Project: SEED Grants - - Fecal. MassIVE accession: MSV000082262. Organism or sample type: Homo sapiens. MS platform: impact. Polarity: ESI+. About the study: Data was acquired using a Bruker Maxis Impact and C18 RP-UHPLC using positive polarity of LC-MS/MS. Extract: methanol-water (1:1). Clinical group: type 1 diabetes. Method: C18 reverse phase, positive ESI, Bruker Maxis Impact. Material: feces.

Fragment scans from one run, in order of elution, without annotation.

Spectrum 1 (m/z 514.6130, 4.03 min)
482.243 12
481.241 53
437.218 45
414.319 14
393.193 31
349.168 24
305.144 18
261.119 12
177.105 37
155.064 14
137.054 13
133.080 100
89.056 85
87.040 21

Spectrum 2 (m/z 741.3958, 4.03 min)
569.289 8
525.266 11
481.241 11
437.217 9
283.163 9
221.128 8
177.104 43
175.089 8
155.064 9
137.054 8
133.080 100
131.064 10
89.056 52
87.040 14

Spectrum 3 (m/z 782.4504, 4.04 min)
569.295 11
525.271 13
481.247 13
437.221 12
393.197 10
349.171 9
327.191 8
283.165 9
221.131 10
177.106 43
155.065 9
133.081 100
89.057 54
87.041 12

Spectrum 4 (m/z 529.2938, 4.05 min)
525.270 36
482.250 11
481.246 44
437.221 36
393.197 25
349.172 20
305.147 15
261.122 13
177.106 32
155.065 12
133.081 100
111.040 12
89.056 82
87.041 20

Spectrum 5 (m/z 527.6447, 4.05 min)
525.272 33
481.246 40
437.220 32
393.197 22
349.170 16
305.148 14
261.122 11
177.106 38
155.065 14
137.055 13
133.081 100
111.040 14
89.056 83
87.041 19

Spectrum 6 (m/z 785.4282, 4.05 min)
569.296 12
525.271 14
481.246 13
437.222 11
393.197 9
349.171 8
327.191 9
283.165 10
221.131 10
177.106 45
155.065 8
133.081 100
89.056 50
87.041 12

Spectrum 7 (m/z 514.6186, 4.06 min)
481.246 30
437.220 26
393.198 18
349.172 14
305.148 11
180.096 20
177.105 28
155.064 13
137.055 19
133.081 100
113.056 10
111.040 12
89.056 92
87.041 27

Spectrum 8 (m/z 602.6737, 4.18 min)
569.300 21
525.275 30
481.250 24
437.224 20
393.199 16
349.174 12
315.127 9
221.132 9
180.097 15
177.108 40
137.056 11
133.082 100
89.057 69
87.042 14

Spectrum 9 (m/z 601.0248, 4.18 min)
569.300 20
525.275 25
481.250 23
437.225 18
393.201 14
349.174 11
177.107 38
155.066 10
137.056 9
133.082 100
131.066 8
113.057 9
89.057 67
87.041 16

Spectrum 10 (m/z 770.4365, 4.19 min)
569.300 15
525.274 21
481.250 23
437.224 22
393.199 19
371.218 13
349.174 17
327.193 14
283.168 15
239.143 12
177.107 44
133.082 100
89.057 52
87.041 17

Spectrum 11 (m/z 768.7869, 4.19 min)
569.300 16
525.274 20
481.249 21
437.224 20
393.199 17
371.218 11
349.175 13
327.193 12
305.149 11
283.168 13
177.107 44
133.082 100
89.057 52
87.042 17

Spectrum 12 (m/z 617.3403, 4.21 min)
613.315 18
569.292 25
539.985 15
525.268 30
481.244 25
437.218 19
393.194 17
349.169 13
305.145 10
180.094 10
177.105 39
133.080 100
89.056 73
87.040 19

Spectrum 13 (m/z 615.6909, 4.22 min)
613.318 21
569.293 25
525.267 27
481.242 24
437.217 24
393.195 16
349.171 15
305.145 11
180.095 11
177.105 38
137.054 10
133.080 100
89.056 74
87.040 16

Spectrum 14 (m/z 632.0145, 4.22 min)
613.316 19
569.290 25
525.268 31
481.243 24
437.219 19
393.194 15
349.169 10
305.144 9
221.130 9
180.095 16
177.105 41
133.080 100
89.056 64
87.040 17

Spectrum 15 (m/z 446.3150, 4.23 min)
431.324 6
430.320 31
429.309 30
428.306 100
323.167 6
128.067 10

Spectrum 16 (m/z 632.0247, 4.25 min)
613.325 17
569.300 25
525.275 24
481.250 24
437.222 18
393.198 15
349.177 13
305.148 13
303.163 31
180.097 36
177.108 41
133.082 100
89.057 71
87.042 17

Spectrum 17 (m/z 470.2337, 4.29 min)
467.268 8
347.162 10
346.152 24
345.149 100
287.142 6
180.104 7

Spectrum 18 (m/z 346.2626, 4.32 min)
293.215 16
256.052 51
238.041 20
220.032 14
180.104 100
155.109 15
149.097 16
147.119 12
131.086 13
127.113 12
125.097 19
124.077 19
123.082 17
107.086 12

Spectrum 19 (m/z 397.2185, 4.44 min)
397.222 9
395.244 13
395.210 15
273.135 19
272.132 100
180.104 4
125.098 4

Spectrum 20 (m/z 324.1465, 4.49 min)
322.243 11
258.068 19
256.053 42
240.056 10
238.041 25
228.057 14
220.030 13
215.025 45
210.048 16
197.015 29
181.107 14
180.104 100
179.004 14
124.077 25

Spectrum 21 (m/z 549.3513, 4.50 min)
549.352 69
547.336 5
427.285 9
426.280 35
425.272 31
424.266 47
302.197 7
301.193 46
300.187 100
299.180 85

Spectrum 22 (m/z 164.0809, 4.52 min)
106.038 8
105.036 100
95.050 29
77.040 23

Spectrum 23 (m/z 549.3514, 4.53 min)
549.352 39
426.278 11
425.272 25
424.266 19
301.191 24
300.187 100
299.180 57

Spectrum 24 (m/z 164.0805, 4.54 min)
106.039 11
105.036 100
95.050 29
77.040 20

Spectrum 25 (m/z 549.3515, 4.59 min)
549.353 17
547.365 7
547.302 5
427.285 23
426.282 100
425.274 10
424.265 7
302.197 9
301.195 52
300.187 47
299.180 23
261.114 6

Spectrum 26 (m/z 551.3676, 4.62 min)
551.367 65
549.376 12
549.314 13
548.367 4
428.288 5
427.285 32
426.282 100
302.197 10
301.196 50
300.188 16
299.181 6
261.113 5
180.104 9
126.092 4

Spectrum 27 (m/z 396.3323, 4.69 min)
396.332 100
98.097 1

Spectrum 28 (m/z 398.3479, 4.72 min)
398.348 100
396.332 12
98.098 1

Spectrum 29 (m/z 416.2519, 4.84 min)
289.134 10
288.131 66
270.120 12
243.128 11
242.125 77
232.123 4
231.128 13
230.125 100
224.114 25
216.109 11
185.121 4
184.118 34
158.102 8
125.098 6

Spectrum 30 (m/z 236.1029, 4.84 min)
227.063 100
209.052 39
207.057 13
201.046 17
199.066 10
193.042 11
189.046 60
183.037 18
175.030 10
171.035 46
167.028 9
153.024 29
149.015 11
105.035 17

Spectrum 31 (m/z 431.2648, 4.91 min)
429.273 8
288.132 9
242.125 10
231.128 13
230.125 100
185.123 4
184.118 34
158.102 9

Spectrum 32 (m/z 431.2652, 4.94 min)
429.276 7
414.307 6
339.274 6
321.264 5
288.131 11
258.156 5
242.125 13
231.129 14
230.125 100
201.167 5
184.118 39
159.119 5
158.102 9
109.103 5

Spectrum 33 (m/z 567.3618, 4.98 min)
565.378 23
564.370 13
305.187 6
181.108 10
180.105 100

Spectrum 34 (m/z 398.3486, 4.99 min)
398.349 100
396.333 3
98.098 1

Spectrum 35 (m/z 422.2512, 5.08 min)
420.251 4
419.248 6
293.191 7
180.105 26
169.108 4
168.105 34
131.071 11
130.067 100
108.082 5

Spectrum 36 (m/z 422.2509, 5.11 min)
420.252 11
419.248 18
293.191 5
233.119 8
211.098 5
180.104 21
168.105 32
147.118 4
131.070 13
130.067 100
126.092 4
108.081 4
95.088 5

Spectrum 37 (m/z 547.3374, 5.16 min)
547.342 32
545.353 33
544.339 5
424.258 4
423.255 30
422.252 100
421.241 5
420.235 8
256.158 6
255.153 24
180.105 5

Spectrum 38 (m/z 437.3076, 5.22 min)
435.280 100
434.265 5
417.269 4
339.235 5
276.203 7
267.211 4
204.178 5
149.099 5

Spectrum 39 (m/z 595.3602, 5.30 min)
595.356 5
593.342 5
470.275 9
304.179 5
303.177 30
181.109 11
180.105 100

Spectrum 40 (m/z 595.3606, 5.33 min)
470.274 5
305.193 7
304.179 4
303.176 20
181.108 11
180.105 100

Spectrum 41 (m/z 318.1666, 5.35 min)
243.079 5
242.075 47
240.059 9
224.064 34
206.052 19
181.108 10
180.106 100
150.066 7
149.062 8
138.094 9
137.063 10
123.046 10
121.091 10
120.082 7

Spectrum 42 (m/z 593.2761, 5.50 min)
591.419 8
326.144 15
309.136 19
308.133 100

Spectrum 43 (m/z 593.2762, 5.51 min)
591.418 8
326.143 13
309.136 20
308.133 100

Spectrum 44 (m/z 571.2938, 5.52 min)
287.154 20
286.150 100
201.059 22

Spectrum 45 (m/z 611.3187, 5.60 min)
611.318 100
609.342 4
438.230 3
437.225 11
424.212 5
423.209 19
401.226 2
355.271 2
309.264 2
227.133 3
213.117 2
211.099 6
197.082 2
189.116 2

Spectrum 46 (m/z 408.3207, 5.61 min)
401.262 15
392.258 14
373.282 20
356.275 23
355.272 84
337.260 27
310.268 24
309.265 100
215.184 18
213.169 10
199.153 12
149.136 13
147.120 10
145.104 28

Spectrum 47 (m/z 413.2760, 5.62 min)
413.276 100
411.231 2
402.265 1
401.763 4
401.262 2
393.261 1
392.759 4
392.257 2
356.275 2
355.272 4
337.260 1
309.265 2
215.185 2
145.104 1

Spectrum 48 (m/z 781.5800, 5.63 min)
392.297 14
391.294 47
374.286 29
373.283 100
356.275 22
355.272 79
338.264 5
337.261 17
310.268 10
309.265 43

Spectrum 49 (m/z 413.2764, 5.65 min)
413.276 100
411.260 22
402.266 1
401.763 4
401.264 2
392.759 3
392.257 2
356.274 2
355.272 4
309.265 2
215.184 2
147.120 1
145.103 1
107.088 1

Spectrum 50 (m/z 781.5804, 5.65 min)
392.297 13
391.294 46
374.286 28
373.283 100
371.267 7
356.275 21
355.272 80
338.264 5
337.261 17
310.269 11
309.265 44

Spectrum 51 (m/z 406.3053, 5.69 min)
372.271 17
371.267 67
354.260 9
353.256 37
335.245 17
326.264 24
325.261 100
307.250 15
213.168 10
199.152 10
165.131 7
161.136 8
147.120 39
145.104 17

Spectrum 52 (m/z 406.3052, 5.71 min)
372.271 16
371.268 68
354.259 9
353.257 38
335.245 16
326.264 25
325.261 100
307.250 15
213.169 9
211.153 7
199.153 9
161.136 8
147.120 35
145.104 15

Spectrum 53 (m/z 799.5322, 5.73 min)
426.765 7
426.264 12
413.268 5
412.264 28
411.261 100

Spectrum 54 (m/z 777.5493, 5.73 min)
390.281 5
389.278 17
373.277 5
372.271 27
371.267 100
353.256 15
326.264 8
325.261 31

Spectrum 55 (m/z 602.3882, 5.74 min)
463.247 4
446.240 6
445.237 25
427.267 17
427.228 6
426.766 54
426.264 100
417.761 10
417.258 19
408.755 6
408.252 11
371.268 10
353.256 4
325.260 11

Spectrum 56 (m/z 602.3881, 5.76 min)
585.342 17
567.330 12
416.247 12
415.243 61
398.235 10
397.232 64
379.220 10
245.143 11
228.136 10
227.133 100
189.116 47
171.105 29
153.095 14
125.099 34

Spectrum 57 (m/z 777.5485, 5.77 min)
775.444 5
437.203 13
389.279 8
374.287 13
373.282 81
372.270 12
371.267 50
356.274 16
355.271 100
353.255 7
337.259 14
325.261 16

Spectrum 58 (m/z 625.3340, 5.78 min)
625.334 100
623.046 19
622.043 81
558.030 3
540.019 9
477.999 4
438.227 7
437.225 30
227.133 6
211.099 9

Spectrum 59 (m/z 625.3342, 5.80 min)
625.334 100
623.046 18
622.044 71
540.018 8
478.001 4
438.228 8
437.224 31
227.133 6
211.099 10

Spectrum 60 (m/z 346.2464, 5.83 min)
346.244 58
175.080 6
163.078 14
151.078 9
149.063 9
145.103 7
145.069 6
135.120 6
133.102 7
124.049 7
123.047 100
121.105 7
107.087 7
105.070 6

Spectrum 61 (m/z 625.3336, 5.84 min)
625.336 8
623.047 24
622.043 100
540.018 10
478.001 4

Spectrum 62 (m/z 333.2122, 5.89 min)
333.213 39
331.198 14
247.092 7
229.081 6
151.078 9
150.067 10
149.063 100
147.119 7
135.119 10
119.087 6
109.102 6
107.089 9
105.036 22
95.087 11

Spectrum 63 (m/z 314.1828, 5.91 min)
314.183 10
161.063 32
149.063 9
138.094 21
135.047 7
132.055 8
131.052 100
103.056 25

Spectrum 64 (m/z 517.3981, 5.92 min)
517.398 100
515.382 21
515.324 10
514.337 5
501.333 1
488.392 4
487.386 10
467.279 2
449.267 4
357.288 1
264.274 3
147.120 1
145.105 1
95.088 1

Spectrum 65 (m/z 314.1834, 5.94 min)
169.069 7
150.067 10
149.064 100
141.073 6
131.052 6
105.036 38

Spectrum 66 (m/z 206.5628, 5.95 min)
202.022 5
198.023 8
197.018 100
180.011 5
179.006 61
160.996 27
147.987 6
117.004 13
105.037 89
95.051 19
77.041 13
56.969 6

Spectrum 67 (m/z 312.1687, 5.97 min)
227.077 5
169.070 11
149.064 100
141.074 9
131.053 8
105.036 40

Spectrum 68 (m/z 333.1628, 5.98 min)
215.029 5
197.018 5
150.067 12
149.064 100
105.036 34

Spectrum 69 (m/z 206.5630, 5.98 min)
198.022 8
197.018 98
179.006 61
160.996 23
147.986 6
117.004 10
106.039 11
105.037 100
95.052 23
91.059 4
77.042 16

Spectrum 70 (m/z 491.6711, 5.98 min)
476.125 9
475.121 35
389.102 9
371.091 14
335.109 14
334.107 100
285.073 9
267.062 7
215.028 11
197.018 8
179.007 5
150.067 7
149.064 67
105.036 42

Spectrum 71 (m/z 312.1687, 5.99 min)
227.077 8
169.070 14
149.064 100
141.074 11
131.053 4
105.036 40

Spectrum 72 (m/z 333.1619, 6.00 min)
215.029 5
150.067 13
149.064 100
105.036 33

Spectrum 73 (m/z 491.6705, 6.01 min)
476.125 10
475.121 35
389.102 9
371.092 15
335.110 14
334.107 100
285.073 8
267.062 7
215.029 11
197.018 8
179.007 5
150.067 7
149.064 66
105.036 42

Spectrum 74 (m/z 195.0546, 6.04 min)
179.006 57
165.998 7
160.999 13
141.074 7
135.047 10
117.004 8
107.052 12
106.040 6
105.038 100
95.051 26
77.041 26
56.969 6

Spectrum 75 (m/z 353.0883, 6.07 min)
351.225 15
337.217 7
334.249 4
209.158 6
159.120 5
150.066 6
149.063 100
109.103 4
107.086 5
105.036 24
95.091 4

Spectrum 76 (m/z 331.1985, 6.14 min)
329.181 5
285.194 11
267.184 10
243.146 6
229.128 4
225.133 7
215.112 17
197.102 5
173.064 5
150.066 8
149.063 100
121.031 4
105.036 24

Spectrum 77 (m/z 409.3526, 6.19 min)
409.352 22
407.284 8
407.250 13
373.237 12
355.226 11
346.321 10
249.153 13
159.121 6
147.116 30
131.092 6
130.089 60
129.107 7
107.088 8
84.083 100

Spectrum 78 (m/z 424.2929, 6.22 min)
424.291 12
406.284 5
373.238 6
350.255 5
270.286 25
253.278 24
252.275 100
159.120 5
155.015 8
151.079 6
149.099 6
147.119 7
107.086 4
95.087 6

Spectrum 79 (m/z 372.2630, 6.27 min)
372.264 70
271.178 8
177.133 6
175.079 9
163.079 15
149.064 27
137.026 13
133.106 7
131.053 12
123.047 100
107.088 7
107.052 6
98.064 7
95.087 7

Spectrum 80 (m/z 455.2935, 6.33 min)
314.286 17
313.283 100
282.286 6
257.255 6
239.243 5
173.025 5
155.014 52
149.099 6
135.120 5
123.119 4
109.104 7
98.986 15
95.088 7
85.104 5

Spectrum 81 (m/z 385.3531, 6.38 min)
385.353 19
245.079 6
165.098 6
159.122 6
149.102 6
147.118 27
145.103 7
135.121 6
133.104 5
131.093 5
130.090 54
129.106 6
95.089 6
84.083 100

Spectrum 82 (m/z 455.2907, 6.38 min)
314.285 23
313.283 100
282.288 17
229.053 4
173.025 9
165.094 5
155.015 87
109.104 7
107.089 6
98.987 30
95.088 7

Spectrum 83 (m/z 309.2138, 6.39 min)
291.203 5
263.208 6
245.196 4
194.131 11
193.128 100
179.112 17
166.100 8
165.096 76
151.080 4
133.105 4
123.048 16
107.088 6

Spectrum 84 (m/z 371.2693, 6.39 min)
369.273 63
353.262 51
235.175 76
209.078 42
163.116 35
151.116 43
149.063 47
135.119 40
133.103 36
123.047 100
121.104 43
119.088 48
107.089 47
95.090 35

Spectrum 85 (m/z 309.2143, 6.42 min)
263.211 7
245.197 6
193.128 50
179.111 30
166.098 11
165.095 100
145.104 7
123.048 16
107.089 6
105.073 6
95.088 7
95.051 6
93.072 10
81.072 6

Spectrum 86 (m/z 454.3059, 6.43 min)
314.286 24
313.283 100
282.287 17
155.015 20
98.987 7

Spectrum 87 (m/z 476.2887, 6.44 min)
476.291 10
449.210 6
434.248 25
433.245 100
423.186 7
415.233 12
405.174 13
314.285 9
313.284 38
195.008 15
176.997 6
165.096 29
149.100 6
120.969 6

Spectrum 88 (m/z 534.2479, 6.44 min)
531.376 5
193.091 8
150.067 11
149.064 100
105.036 8

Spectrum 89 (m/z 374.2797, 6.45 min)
374.279 48
356.326 8
310.321 9
301.188 12
282.321 7
280.311 6
163.080 22
149.064 18
137.060 7
124.052 9
123.047 100
109.104 6
107.053 7
95.088 8

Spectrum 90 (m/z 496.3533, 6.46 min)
496.354 20
478.345 4
313.283 7
185.081 6
184.078 100
125.003 7
104.109 22
86.098 5

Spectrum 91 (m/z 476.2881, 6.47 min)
476.294 9
473.299 7
434.250 23
433.246 100
423.185 8
415.235 11
405.174 12
387.163 8
339.300 8
314.285 9
313.283 40
195.008 14
165.095 42
149.100 11
